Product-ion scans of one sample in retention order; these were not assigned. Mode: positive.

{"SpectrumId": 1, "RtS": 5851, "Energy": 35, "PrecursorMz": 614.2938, "MZ": [595.4587, 596.5412, 597.5285, 415.2394, 568.2933, 567.5374, 265.2592, 553.2922, 577.4449, 399.1940, 327.3270, 579.2691, 358.1203, 539.3664, 581.5819, 433.4122, 359.2559, 521.2200, 582.5363, 481.1253, 367.3372, 555.4245, 427.1205, 409.4677, 241.1880, 441.2032, 315.3930, 476.9859, 527.2670, 429.2924, 558.3416, 585.2992, 583.2826, 221.1702, 513.4585, 564.4291], "ab": [100, 62, 53, 52, 21, 18, 16, 15, 14, 14, 12, 12, 10, 10, 10, 10, 9, 9, 9, 9, 8, 8, 8, 8, 8, 8, 7, 7, 7, 7, 7, 7, 7, 7, 6, 6]}

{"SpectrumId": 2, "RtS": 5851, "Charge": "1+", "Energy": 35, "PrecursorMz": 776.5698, "MZ": [759.3045, 591.4008, 757.8570, 741.1554, 635.4774, 397.3091, 730.2923, 744.5182, 671.5989, 267.0910, 301.2176, 518.4500, 352.9687, 265.2231, 620.4975, 221.0651, 687.8777, 462.1972, 627.8093, 714.4076, 485.3162, 406.4021, 476.8721, 474.7333, 565.1956, 498.3019, 583.2620, 543.3313, 573.8660, 621.3760, 715.5189, 508.3798, 661.0718, 399.4717, 674.2665, 646.2456], "ab": [100, 10, 7, 5, 5, 5, 4, 4, 4, 3, 3, 3, 3, 3, 3, 3, 3, 3, 3, 3, 3, 2, 2, 2, 2, 2, 2, 2, 2, 2, 2, 2, 2, 2, 2, 1]}

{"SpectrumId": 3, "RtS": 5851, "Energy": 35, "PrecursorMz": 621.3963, "MZ": [561.2574, 603.4678, 562.5887, 602.4299, 435.2025, 593.4102, 563.4677, 589.3766, 395.3466, 433.3434, 449.2628, 419.2270, 533.7579, 429.3354, 565.1350, 415.3159, 543.6049, 349.3701, 353.2816, 518.9352, 375.0273, 251.1498, 341.1514, 221.1939, 394.3228, 546.7681, 301.3025, 528.3814, 477.7055, 537.5947, 559.8989, 489.6555, 519.8535, 263.1558, 518.0207, 577.5054], "ab": [100, 83, 61, 57, 19, 18, 17, 14, 13, 11, 11, 11, 11, 10, 10, 10, 8, 8, 8, 7, 7, 7, 7, 7, 7, 7, 7, 7, 7, 7, 7, 7, 6, 6, 6, 6]}

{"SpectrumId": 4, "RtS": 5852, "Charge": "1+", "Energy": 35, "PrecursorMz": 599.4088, "MZ": [581.4648, 415.3125, 582.5095, 221.0957, 507.4158, 515.4023, 508.3932, 563.4711, 583.3638, 391.3558, 516.5539, 233.1712, 327.3649, 541.4041, 571.3731, 373.3991, 377.4169, 237.1593, 365.3488, 497.2524, 564.4495, 441.3566, 247.3032, 371.3779, 525.4756, 489.5705, 309.1317, 259.2758, 203.2518, 411.3896, 273.1920, 287.3115, 251.2524, 286.3056, 349.3019, 223.1709], "ab": [100, 82, 52, 41, 39, 21, 17, 13, 11, 9, 8, 8, 7, 7, 7, 7, 6, 6, 6, 6, 6, 5, 5, 5, 5, 5, 5, 5, 5, 5, 5, 5, 5, 5, 5, 5]}

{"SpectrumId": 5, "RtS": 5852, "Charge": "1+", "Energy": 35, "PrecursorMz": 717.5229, "MZ": [699.7232, 591.6137, 491.4236, 698.8242, 605.4195, 545.4716, 351.2751, 583.5698, 685.5992, 700.7911, 673.3884, 659.8132, 407.3000, 437.9091, 405.2164, 421.3711, 589.6647, 671.6174, 263.0330, 681.5816, 477.2348, 701.7972, 682.8117, 616.2429, 413.1014, 561.5742, 524.4769, 587.0264, 299.3089, 365.2628, 614.6124, 439.3029, 625.7484, 533.7324, 424.3610, 628.6485], "ab": [100, 37, 31, 30, 26, 25, 21, 18, 17, 16, 15, 14, 14, 13, 13, 12, 12, 11, 11, 11, 11, 10, 9, 9, 9, 8, 8, 8, 8, 8, 8, 8, 8, 8, 8, 8]}

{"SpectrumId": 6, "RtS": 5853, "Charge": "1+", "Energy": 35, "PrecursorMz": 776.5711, "MZ": [759.4688, 758.7581, 591.3044, 715.4191, 300.7991, 635.7100, 671.5519, 397.3318, 730.8356, 265.1789, 740.7526, 309.2010, 495.4791, 720.3350, 611.4122, 717.6690, 529.4078, 732.0032, 748.6334, 661.4075, 532.6169, 547.7772, 576.6949, 441.2196, 600.1044, 263.2608, 744.5640, 663.2116, 475.7189, 688.5953, 698.7213, 353.0795, 565.8093, 653.1338, 418.4620, 500.1822], "ab": [100, 22, 12, 11, 10, 7, 6, 5, 5, 4, 4, 3, 3, 3, 3, 3, 3, 3, 3, 3, 3, 2, 2, 2, 2, 2, 2, 2, 2, 2, 2, 2, 2, 2, 2, 2]}

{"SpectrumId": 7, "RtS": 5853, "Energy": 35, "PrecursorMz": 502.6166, "MZ": [484.4828, 352.3091, 410.4939, 351.2463, 444.5035, 485.4100, 428.2407, 392.1859, 466.4238, 458.4204, 474.4695, 446.3283, 259.2789, 363.1725, 448.1858, 404.4818, 195.1127, 233.2012, 349.4124, 386.8892, 301.3170, 307.0663, 277.1366, 493.5895, 271.1829, 443.4898, 149.0792, 159.2011, 430.4785, 385.2367, 409.2959, 193.0966, 276.2506, 320.3547, 435.0704, 226.1750], "ab": [100, 58, 43, 33, 28, 19, 17, 16, 12, 10, 9, 9, 8, 8, 7, 7, 7, 6, 6, 6, 6, 5, 5, 5, 5, 5, 4, 4, 4, 4, 4, 4, 4, 4, 4, 4]}

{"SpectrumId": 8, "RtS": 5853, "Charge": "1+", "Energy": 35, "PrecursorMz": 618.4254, "MZ": [600.4221, 393.3266, 601.5499, 394.2883, 582.4504, 561.4886, 392.4682, 363.4056, 560.5106, 583.3855, 559.4374, 391.3319, 225.1942, 223.1393, 221.1706, 265.1772, 271.2039, 197.2022, 311.2863, 537.8972, 285.1306, 209.1247, 375.3588, 251.2208, 301.2148, 575.4144, 421.4364, 207.0471, 373.3112, 235.1558, 319.2975, 562.4483, 175.1251, 233.0659, 289.2801, 361.3281], "ab": [100, 76, 56, 42, 42, 40, 30, 29, 19, 18, 16, 16, 15, 14, 13, 13, 13, 13, 12, 12, 12, 11, 11, 10, 10, 10, 10, 10, 9, 9, 9, 9, 9, 9, 9, 9]}

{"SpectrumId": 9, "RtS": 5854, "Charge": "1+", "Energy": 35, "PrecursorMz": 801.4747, "MZ": [491.3870, 551.4170, 492.3847, 552.5356, 333.1902, 703.4826, 729.7197, 783.7849, 704.5882, 639.5233, 784.5744, 743.6194, 663.4578, 453.2975, 690.6833, 621.8443, 640.5977, 689.6465, 678.5855, 523.6516, 334.0905, 636.5546, 637.7838], "ab": [100, 34, 33, 10, 9, 4, 3, 3, 3, 2, 2, 2, 2, 2, 2, 1, 1, 1, 1, 1, 1, 1, 1]}

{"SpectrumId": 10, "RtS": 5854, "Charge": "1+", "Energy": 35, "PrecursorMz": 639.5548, "MZ": [621.5294, 389.4103, 406.8090, 611.6808, 387.3137, 581.5114, 620.7466, 579.4165, 371.2688, 369.2570, 607.3514, 622.3599, 593.4764, 553.3724, 597.4108, 580.6807, 603.3759, 205.0472, 311.3667, 561.3026, 565.4969, 552.5109, 624.5532, 191.0142, 229.1568, 219.1418, 331.2225, 303.1571, 596.2585, 373.4478, 567.4855, 594.9026, 563.3427, 283.3553, 437.3857, 483.3199], "ab": [100, 68, 43, 32, 29, 26, 21, 15, 14, 12, 10, 10, 10, 10, 9, 8, 8, 8, 7, 6, 6, 5, 5, 5, 5, 4, 4, 4, 4, 4, 4, 4, 4, 4, 4, 4]}

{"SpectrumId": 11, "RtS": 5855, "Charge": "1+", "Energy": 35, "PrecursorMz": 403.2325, "MZ": [328.8929, 319.1611, 361.0359, 272.8350, 268.9440, 318.2662, 385.3716, 153.0237, 283.2795, 384.4474, 317.1680, 216.9969, 340.4174, 213.0472, 331.2674, 327.3670, 157.0217, 255.2404, 151.1828, 135.0438, 335.1677, 284.2515, 268.2604, 271.1068, 341.3242], "ab": [100, 31, 13, 13, 6, 5, 5, 4, 4, 3, 3, 3, 3, 2, 2, 2, 2, 1, 1, 1, 1, 1, 1, 1, 1]}

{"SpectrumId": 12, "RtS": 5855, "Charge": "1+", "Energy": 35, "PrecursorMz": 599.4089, "MZ": [415.2336, 583.3885, 582.5109, 416.3191, 508.4998, 221.1578, 507.5343, 564.5120, 516.6664, 584.4107, 233.2019, 371.2491, 273.3293, 327.1312, 222.2512, 309.1648, 572.4931, 515.9536, 565.5750, 343.1486, 265.0569, 341.2785, 542.4473, 547.4067, 297.3558, 401.4251, 285.3013, 503.4189, 573.3444, 509.5134, 372.2768, 351.2089, 513.4085, 387.0225, 352.2892, 177.1142], "ab": [100, 49, 32, 15, 12, 9, 5, 5, 4, 4, 4, 4, 4, 4, 3, 3, 3, 3, 3, 3, 3, 3, 3, 2, 2, 2, 2, 2, 2, 2, 2, 2, 2, 2, 2, 2]}

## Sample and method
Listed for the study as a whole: Petroselinum crispum, blank sample
MS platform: LTQ-FT (Thermo Fisher Scientific)
This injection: organism: Petroselinum crispum; treatment: cultivation shelf grown; tissue: shoot; cultivar: Paramount
Study: LC-MS analysis of parsley
